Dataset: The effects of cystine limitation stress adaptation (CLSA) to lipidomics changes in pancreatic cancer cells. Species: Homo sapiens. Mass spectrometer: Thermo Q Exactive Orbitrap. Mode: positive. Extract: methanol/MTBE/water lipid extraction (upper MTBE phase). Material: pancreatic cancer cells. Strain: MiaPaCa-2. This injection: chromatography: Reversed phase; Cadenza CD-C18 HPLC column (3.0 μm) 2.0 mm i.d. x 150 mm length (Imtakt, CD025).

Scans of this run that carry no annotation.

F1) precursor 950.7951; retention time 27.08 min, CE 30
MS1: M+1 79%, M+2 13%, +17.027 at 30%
102.1281:3 88.1126:100 74.0971:5 71.0862:4

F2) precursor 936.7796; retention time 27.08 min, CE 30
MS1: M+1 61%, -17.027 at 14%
102.1282:3 88.1127:2 74.0971:100

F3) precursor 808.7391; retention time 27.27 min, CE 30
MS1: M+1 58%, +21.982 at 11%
102.1282:4 60.0816:100 59.0612:6

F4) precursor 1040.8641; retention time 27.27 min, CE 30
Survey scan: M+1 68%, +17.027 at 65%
184.0733:6 102.1281:4 88.1126:100

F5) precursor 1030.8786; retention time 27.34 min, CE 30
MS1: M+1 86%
102.1282:100 85.1018:17

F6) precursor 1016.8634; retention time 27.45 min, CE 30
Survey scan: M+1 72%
102.1282:5 88.1127:100 71.0863:5

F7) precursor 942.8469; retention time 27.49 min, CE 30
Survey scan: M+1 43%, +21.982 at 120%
102.1282:100 89.1161:4 88.1127:20 85.1018:15

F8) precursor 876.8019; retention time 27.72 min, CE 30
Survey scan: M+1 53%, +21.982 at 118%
74.0971:100

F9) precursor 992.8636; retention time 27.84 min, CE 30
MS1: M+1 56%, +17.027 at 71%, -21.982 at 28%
88.1127:100 71.0863:4

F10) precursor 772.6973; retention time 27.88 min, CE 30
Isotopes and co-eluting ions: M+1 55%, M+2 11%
102.1282:100 85.1018:15

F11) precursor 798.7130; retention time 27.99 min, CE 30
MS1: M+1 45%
102.1282:100 85.1018:16

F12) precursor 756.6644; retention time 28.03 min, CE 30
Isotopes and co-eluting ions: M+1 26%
60.0816:100 59.0612:6

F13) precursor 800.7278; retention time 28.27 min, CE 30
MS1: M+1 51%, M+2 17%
102.1282:100 85.1018:16 57.0707:3

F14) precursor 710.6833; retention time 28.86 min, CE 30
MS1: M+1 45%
60.0816:100 59.0612:5

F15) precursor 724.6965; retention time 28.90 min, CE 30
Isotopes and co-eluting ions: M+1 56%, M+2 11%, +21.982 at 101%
97.2569:3 74.0971:100 57.0707:5

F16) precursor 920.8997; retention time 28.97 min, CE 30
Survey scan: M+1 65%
102.1281:100 85.1018:12

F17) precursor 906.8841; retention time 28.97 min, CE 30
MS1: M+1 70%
88.1126:100 71.0863:3

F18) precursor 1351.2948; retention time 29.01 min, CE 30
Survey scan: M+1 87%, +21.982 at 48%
102.1282:100

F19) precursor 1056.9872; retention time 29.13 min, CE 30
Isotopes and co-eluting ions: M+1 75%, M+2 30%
102.1281:100 88.1126:4 85.1018:15

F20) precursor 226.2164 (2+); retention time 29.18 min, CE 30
226.2165:100 209.2014:2 208.1893:2 184.1697:3 169.1699:19 166.1590:2 155.1543:3 141.1274:3 139.1230:2 127.1231:6 126.1278:9 123.1172:2 122.0967:3 112.1124:5 100.1125:10 98.0969:1 97.2564:4 90.9772:5 86.0970:24 83.0861:2 72.0815:17 58.0660:2

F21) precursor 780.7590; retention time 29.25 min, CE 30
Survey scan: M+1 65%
102.1282:100 85.1018:15

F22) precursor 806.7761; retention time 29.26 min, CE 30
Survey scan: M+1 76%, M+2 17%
102.1282:100 85.1018:13 74.0971:3

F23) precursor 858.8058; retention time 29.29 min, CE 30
102.1282:100 85.1018:14

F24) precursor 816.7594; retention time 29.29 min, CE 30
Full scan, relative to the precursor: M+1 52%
184.0736:3 60.0816:100 59.0612:7

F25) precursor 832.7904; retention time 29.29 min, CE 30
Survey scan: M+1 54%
102.1282:100 85.1018:13 74.0971:11

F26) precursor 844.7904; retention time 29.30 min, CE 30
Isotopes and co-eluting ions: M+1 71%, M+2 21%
97.2552:3 88.1127:100 71.0863:5

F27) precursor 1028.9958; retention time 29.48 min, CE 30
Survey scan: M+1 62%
102.1282:100 85.1018:8

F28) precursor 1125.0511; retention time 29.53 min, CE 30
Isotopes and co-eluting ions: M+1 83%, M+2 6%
102.1282:100 85.1018:11

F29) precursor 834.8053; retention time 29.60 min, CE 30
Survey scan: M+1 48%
102.1282:100 85.1018:13 74.0972:3

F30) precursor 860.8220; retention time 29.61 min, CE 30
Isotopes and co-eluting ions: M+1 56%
102.1282:100 85.1018:13 74.0971:2

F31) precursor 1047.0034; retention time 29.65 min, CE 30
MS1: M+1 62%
102.1282:100 85.1018:10 74.0971:10

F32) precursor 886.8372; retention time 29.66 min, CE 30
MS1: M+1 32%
102.1282:100 85.1018:13

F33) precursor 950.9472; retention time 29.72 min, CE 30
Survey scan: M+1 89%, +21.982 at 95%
102.1282:100 88.1126:3 85.1018:8

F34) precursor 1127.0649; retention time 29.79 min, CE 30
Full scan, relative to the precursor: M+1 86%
102.1282:100 85.1018:10

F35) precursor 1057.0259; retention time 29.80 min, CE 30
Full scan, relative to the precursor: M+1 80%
102.1282:100 88.1127:3 85.1018:7

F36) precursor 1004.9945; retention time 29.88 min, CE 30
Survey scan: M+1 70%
102.1281:100 85.1018:8

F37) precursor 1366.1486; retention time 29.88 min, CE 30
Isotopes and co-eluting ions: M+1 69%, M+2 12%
103.1314:7 102.1281:100 97.2574:4

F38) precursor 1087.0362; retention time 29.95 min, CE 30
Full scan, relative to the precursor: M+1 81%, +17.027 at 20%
102.1282:3 88.1127:100

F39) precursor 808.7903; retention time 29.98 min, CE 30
184.0734:3 102.1282:3 74.0971:100 57.0707:7

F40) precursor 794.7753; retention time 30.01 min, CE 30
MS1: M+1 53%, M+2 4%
60.0816:100 59.0612:7

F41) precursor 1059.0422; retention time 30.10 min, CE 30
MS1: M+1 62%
102.1282:100 85.1018:7

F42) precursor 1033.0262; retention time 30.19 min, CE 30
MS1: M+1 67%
102.1281:100 85.1018:7

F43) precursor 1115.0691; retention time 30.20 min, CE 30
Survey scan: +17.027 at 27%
102.1282:7 89.1160:7 88.1127:100

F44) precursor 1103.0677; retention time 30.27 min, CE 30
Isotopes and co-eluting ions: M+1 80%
102.1282:100 85.1018:7

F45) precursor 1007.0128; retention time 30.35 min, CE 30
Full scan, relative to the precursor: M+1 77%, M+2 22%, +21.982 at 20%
102.1282:100 88.1127:3 85.1018:8

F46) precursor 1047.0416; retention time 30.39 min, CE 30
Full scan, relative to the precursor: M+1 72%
102.1282:100 88.1127:5 85.1018:8

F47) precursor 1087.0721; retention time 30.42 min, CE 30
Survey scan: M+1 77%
102.1282:100 88.1127:4 85.1018:7

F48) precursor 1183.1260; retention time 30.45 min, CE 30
102.1282:100 88.1127:4 85.1019:6

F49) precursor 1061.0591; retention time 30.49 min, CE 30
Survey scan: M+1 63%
102.1282:100 97.2559:2 85.1018:7

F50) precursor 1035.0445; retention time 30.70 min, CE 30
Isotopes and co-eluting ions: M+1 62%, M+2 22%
102.1282:100 88.1127:5 85.1018:8

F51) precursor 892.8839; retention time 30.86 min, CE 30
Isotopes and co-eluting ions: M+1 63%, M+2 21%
102.1282:100 88.1126:9 85.1018:15

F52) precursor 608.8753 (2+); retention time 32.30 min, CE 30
336.9265:10 226.9518:10 200.9523:100 102.1282:30 97.2568:2 88.1126:4
